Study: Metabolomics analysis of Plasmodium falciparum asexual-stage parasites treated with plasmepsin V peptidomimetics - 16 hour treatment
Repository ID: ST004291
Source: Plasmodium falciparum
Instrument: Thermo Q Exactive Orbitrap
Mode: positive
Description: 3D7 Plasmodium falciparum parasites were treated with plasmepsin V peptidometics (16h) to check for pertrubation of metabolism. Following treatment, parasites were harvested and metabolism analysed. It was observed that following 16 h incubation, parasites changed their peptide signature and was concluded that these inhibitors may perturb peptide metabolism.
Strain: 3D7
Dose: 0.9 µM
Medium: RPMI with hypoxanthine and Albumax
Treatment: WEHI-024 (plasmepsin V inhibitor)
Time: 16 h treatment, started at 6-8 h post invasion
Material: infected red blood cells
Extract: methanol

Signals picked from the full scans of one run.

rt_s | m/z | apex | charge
1750 | 706.838 | 3.4e4 | -
1752 | 475.873 | 4.1e4 | -
1752 | 748.329 | 3.6e4 | 2
1753 | 227.216 | 4.2e4 | -
1754 | 675.338 | 3.4e4 | -
1755 | 453.410 | 5.2e4 | -
1757 | 422.891 | 3.9e4 | -
1757 | 340.293 | 3.4e4 | -
1758 | 539.847 | 3.6e4 | -
1770 | 816.701 | 4.0e4 | 1
1772 | 340.203 | 4.2e4 | -
1772 | 413.288 | 3.3e4 | -
1773 | 1083.755 | 3.8e4 | -
1775 | 340.178 | 4.1e4 | -
1775 | 499.828 | 3.3e4 | -
1776 | 801.812 | 3.7e4 | -
1780 | 373.232 | 3.4e4 | -
1780 | 1011.263 | 3.4e4 | -
1781 | 251.164 | 7.5e4 | -
1781 | 999.775 | 7.0e4 | 1
1781 | 675.337 | 4.2e4 | -
1781 | 464.334 | 3.9e4 | -
1781 | 453.892 | 3.6e4 | -
1781 | 717.329 | 3.6e4 | -
1781 | 1116.735 | 3.4e4 | -
1782 | 225.196 | 9.2e4 | -
1782 | 495.882 | 4.9e4 | -
1782 | 475.873 | 4.3e4 | -
1782 | 132.102 | 3.5e4 | -
1782 | 696.818 | 3.4e4 | -
1785 | 633.848 | 3.8e4 | -
1789 | 455.864 | 3.4e4 | -
1789 | 832.811 | 3.4e4 | -
1791 | 340.189 | 5.1e4 | 2
1791 | 227.136 | 4.1e4 | -
1791 | 453.469 | 4.0e4 | -
1791 | 132.964 | 3.4e4 | -
1793 | 539.846 | 4.0e4 | -
1793 | 1041.764 | 3.5e4 | -
1793 | 1053.258 | 3.3e4 | -
1794 | 580.365 | 3.6e4 | -
1796 | 340.336 | 4.8e4 | -
1796 | 340.191 | 3.7e4 | -
1796 | 227.217 | 3.7e4 | -
1799 | 885.793 | 3.8e4 | -
1802 | 464.333 | 3.6e4 | 2
1804 | 340.203 | 4.0e4 | -
1804 | 1158.718 | 3.3e4 | -
1806 | 100.112 | 8.9e4 | -
1806 | 453.409 | 5.5e4 | -
1807 | 340.315 | 3.4e4 | -
1808 | 1041.763 | 5.2e4 | -
1810 | 780.799 | 4.3e4 | -
1810 | 466.842 | 4.2e4 | -
1812 | 528.855 | 3.4e4 | -
1814 | 664.347 | 3.3e4 | -
1815 | 453.410 | 5.3e4 | -
1815 | 928.757 | 3.3e4 | -
1818 | 717.329 | 4.2e4 | -
1818 | 1116.735 | 3.8e4 | -
1818 | 453.257 | 3.3e4 | -
1822 | 592.832 | 4.1e4 | -
1822 | 791.790 | 3.6e4 | -
1823 | 340.338 | 3.5e4 | -
1823 | 433.883 | 3.4e4 | -
1823 | 591.357 | 3.4e4 | -
1828 | 112.087 | 3.5e4 | -
1830 | 527.884 | 3.8e4 | -
1833 | 623.827 | 4.7e4 | -
1834 | 340.339 | 5.4e4 | -
1834 | 453.237 | 4.9e4 | -
1834 | 759.320 | 4.1e4 | -
1834 | 707.808 | 3.9e4 | -
1835 | 1063.747 | 4.7e4 | -
1835 | 435.854 | 4.5e4 | -
1835 | 185.042 | 4.4e4 | -
1838 | 497.855 | 4.0e4 | -
1839 | 227.212 | 3.9e4 | -
1840 | 198.128 | 1.7e5 | 1
1840 | 801.310 | 5.2e4 | -
1840 | 462.359 | 3.3e4 | -
1844 | 633.346 | 3.9e4 | -
1845 | 360.891 | 3.5e4 | -
1846 | 183.065 | 3.3e4 | -
1847 | 885.292 | 4.1e4 | -
1848 | 239.127 | 4.6e4 | -
1848 | 665.819 | 3.4e4 | -
1848 | 1125.745 | 3.3e4 | -
1849 | 340.326 | 4.2e4 | -
1854 | 770.308 | 3.9e4 | -
1855 | 790.319 | 4.4e4 | -
1855 | 698.791 | 3.9e4 | -
1856 | 592.832 | 5.6e4 | -
1856 | 664.346 | 3.5e4 | -
1857 | 581.838 | 4.9e4 | -
1857 | 622.356 | 4.0e4 | -
1858 | 885.793 | 4.5e4 | -
1859 | 499.827 | 3.9e4 | -
1859 | 927.782 | 3.8e4 | -
1860 | 1012.739 | 3.4e4 | -
1861 | 748.329 | 4.6e4 | -
1862 | 340.717 | 3.4e4 | -
1863 | 706.338 | 5.2e4 | -
1864 | 537.874 | 1.1e5 | -
1864 | 100.112 | 1.0e5 | -
1864 | 495.882 | 7.7e4 | -
1864 | 185.042 | 4.7e4 | -
1864 | 422.890 | 4.7e4 | -
1864 | 623.828 | 4.1e4 | -
1864 | 230.247 | 3.5e4 | -
1864 | 168.123 | 3.3e4 | -
1865 | 1178.732 | 6.7e4 | -
1865 | 251.164 | 6.1e4 | -
1865 | 696.817 | 5.3e4 | -
1865 | 801.310 | 5.1e4 | -
1865 | 294.206 | 3.6e4 | -
1865 | 832.811 | 3.5e4 | -
1866 | 340.315 | 3.9e4 | -
1869 | 340.325 | 6.2e4 | -
1869 | 452.359 | 4.5e4 | -
1873 | 497.855 | 4.3e4 | -
1874 | 1032.752 | 4.9e4 | -
1874 | 843.801 | 4.1e4 | -
1876 | 475.872 | 6.4e4 | -
1876 | 453.409 | 6.1e4 | -
1877 | 227.151 | 4.4e4 | -
1879 | 698.793 | 6.0e4 | -
1881 | 227.212 | 7.0e4 | -
1881 | 340.203 | 5.7e4 | -
1881 | 453.257 | 4.0e4 | -
1881 | 227.145 | 3.4e4 | -
1883 | 1158.719 | 5.1e4 | -
1883 | 717.329 | 4.5e4 | -
1883 | 340.293 | 3.4e4 | -
1884 | 1116.734 | 4.3e4 | -
1885 | 1242.700 | 3.5e4 | -
1890 | 340.339 | 5.6e4 | -
1890 | 1095.245 | 3.4e4 | -
1891 | 362.742 | 3.6e4 | -
1891 | 497.855 | 3.6e4 | -
1894 | 340.191 | 4.3e4 | -
1894 | 896.284 | 3.4e4 | 2
1895 | 227.152 | 4.9e4 | -
1897 | 528.855 | 6.3e4 | -
1899 | 453.409 | 5.4e4 | -
1899 | 1209.730 | 4.5e4 | -
1899 | 927.784 | 4.3e4 | -
1899 | 433.882 | 3.8e4 | -
1899 | 538.376 | 3.3e4 | -
1900 | 453.449 | 4.0e4 | -
1900 | 227.213 | 3.8e4 | -
1902 | 227.152 | 4.3e4 | -
1902 | 759.820 | 3.5e4 | -
1904 | 864.783 | 6.1e4 | -
1904 | 340.315 | 3.6e4 | -
1904 | 342.265 | 3.5e4 | -
1905 | 614.809 | 5.5e4 | -
1911 | 928.757 | 3.3e4 | -
